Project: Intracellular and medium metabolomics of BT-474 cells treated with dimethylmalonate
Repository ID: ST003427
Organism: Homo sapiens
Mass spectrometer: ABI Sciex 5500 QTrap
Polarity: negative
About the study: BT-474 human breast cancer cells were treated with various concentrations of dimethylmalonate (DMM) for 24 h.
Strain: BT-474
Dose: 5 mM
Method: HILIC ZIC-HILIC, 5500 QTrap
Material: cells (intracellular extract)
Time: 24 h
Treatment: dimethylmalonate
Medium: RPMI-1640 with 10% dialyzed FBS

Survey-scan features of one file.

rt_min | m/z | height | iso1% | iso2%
1.54 | 253.217 | 1.6e5 | - | -
1.57 | 269.249 | 2.9e4 | - | -
1.59 | 255.230 | 6.5e5 | - | -
1.59 | 227.202 | 5.2e4 | - | -
1.63 | 78.960 | 2.4e4 | - | -
1.63 | 78.960 | 2.0e4 | - | -
1.63 | 78.960 | 1.4e4 | - | -
1.64 | 93.035 | 4.2e5 | - | -
1.64 | 195.045 | 2.5e5 | - | -
1.73 | 88.052 | 1.3e5 | - | -
2.06 | 78.960 | 5.4e2 | - | -
2.54 | 78.960 | 3.1e2 | - | -
2.74 | 93.035 | 2.6e6 | - | -
2.74 | 195.045 | 1.5e6 | - | -
2.76 | 78.960 | 2.5e4 | - | -
2.77 | 73.030 | 4.8e6 | - | -
2.77 | 88.052 | 2.3e6 | - | -
2.77 | 59.014 | 7.1e5 | - | -
2.79 | 78.960 | 3.1e4 | - | -
2.81 | 78.960 | 3.0e4 | - | -
2.99 | 87.009 | 1.8e5 | - | -
3.00 | 71.014 | 2.7e5 | - | -
3.72 | 44.998 | 7.2e5 | - | -
3.81 | 147.045 | 1.1e6 | - | -
3.90 | 78.960 | 1.5e3 | - | -
4.08 | 78.960 | 9.3e2 | - | -
4.25 | 78.960 | 9.3e2 | - | -
4.29 | 78.960 | 2.7e3 | - | -
4.32 | 78.960 | 3.3e3 | - | -
4.43 | 88.040 | 3.1e5 | - | -
4.47 | 78.960 | 2.3e4 | - | -
4.49 | 408.011 | 3.0e3 | - | -
4.51 | 78.960 | 2.8e4 | - | -
4.64 | 408.011 | 3.2e3 | - | -
4.74 | 78.960 | 1.0e5 | - | -
4.74 | 408.011 | 4.2e4 | - | -
4.75 | 408.011 | 3.8e4 | - | -
4.84 | 408.011 | 1.3e4 | - | -
4.85 | 78.960 | 4.9e4 | - | -
4.85 | 408.011 | 3.8e3 | - | -
4.90 | 78.960 | 1.9e5 | - | -
4.90 | 408.011 | 1.4e4 | - | -
4.97 | 78.960 | 5.4e5 | - | -
4.98 | 408.011 | 4.0e4 | - | -
5.00 | 78.960 | 6.0e5 | - | -
5.03 | 78.960 | 4.9e5 | - | -
5.06 | 408.011 | 3.0e4 | - | -
5.06 | 408.011 | 6.6e3 | - | -
5.16 | 408.011 | 5.9e3 | - | -
5.19 | 78.960 | 2.4e4 | - | -
5.26 | 87.009 | 5.9e5 | - | -
5.28 | 78.960 | 6.6e3 | - | -
5.30 | 272.900 | 8.8e2 | - | -
5.33 | 408.011 | 3.7e3 | - | -
5.37 | 408.011 | 7.7e3 | - | -
5.38 | 78.960 | 2.2e4 | - | -
5.40 | 408.011 | 7.9e3 | - | -
5.42 | 408.011 | 1.2e4 | - | -
5.43 | 78.960 | 5.4e4 | - | -
5.45 | 78.960 | 6.7e4 | - | -
5.49 | 408.011 | 5.5e4 | - | -
5.52 | 408.011 | 1.1e5 | - | -
5.52 | 78.960 | 3.0e3 | - | -
5.54 | 408.011 | 1.5e5 | - | -
5.55 | 78.960 | 3.6e5 | - | -
5.57 | 408.011 | 1.9e5 | - | -
5.57 | 79.957 | 1.6e3 | - | -
5.59 | 78.960 | 5.1e5 | - | -
5.59 | 408.011 | 1.9e5 | - | -
5.59 | 99.009 | 1.2e3 | - | -
5.61 | 78.960 | 4.9e5 | - | -
5.61 | 408.011 | 2.1e5 | - | -
5.65 | 78.960 | 3.6e5 | - | -
5.66 | 78.960 | 3.2e5 | - | -
5.68 | 408.011 | 7.8e4 | - | -
5.70 | 408.011 | 6.5e4 | - | -
5.74 | 78.960 | 6.8e4 | - | -
5.74 | 408.011 | 2.9e4 | - | -
5.76 | 408.011 | 2.0e4 | - | -
5.77 | 78.960 | 3.7e4 | - | -
5.79 | 78.960 | 3.1e4 | - | -
5.83 | 78.960 | 1.7e4 | - | -
5.83 | 408.011 | 6.6e3 | - | -
5.84 | 78.960 | 1.4e4 | - | -
5.84 | 408.011 | 7.3e3 | - | -
5.90 | 408.011 | 5.8e3 | - | -
5.92 | 78.960 | 1.1e4 | - | -
5.95 | 120.012 | 4.4e4 | - | -
5.95 | 78.960 | 1.1e4 | - | -
5.95 | 78.960 | 9.7e3 | - | -
5.95 | 99.009 | 2.4e3 | - | -
6.01 | 78.960 | 3.9e3 | - | -
6.01 | 408.011 | 3.1e3 | - | -
6.10 | 78.960 | 8.6e4 | - | -
6.12 | 272.900 | 1.2e6 | - | -
6.12 | 408.011 | 2.4e4 | - | -
6.14 | 408.011 | 2.2e4 | - | -
6.17 | 78.960 | 1.6e5 | - | -
6.19 | 88.040 | 1.7e6 | - | -
6.24 | 78.960 | 9.1e4 | - | -
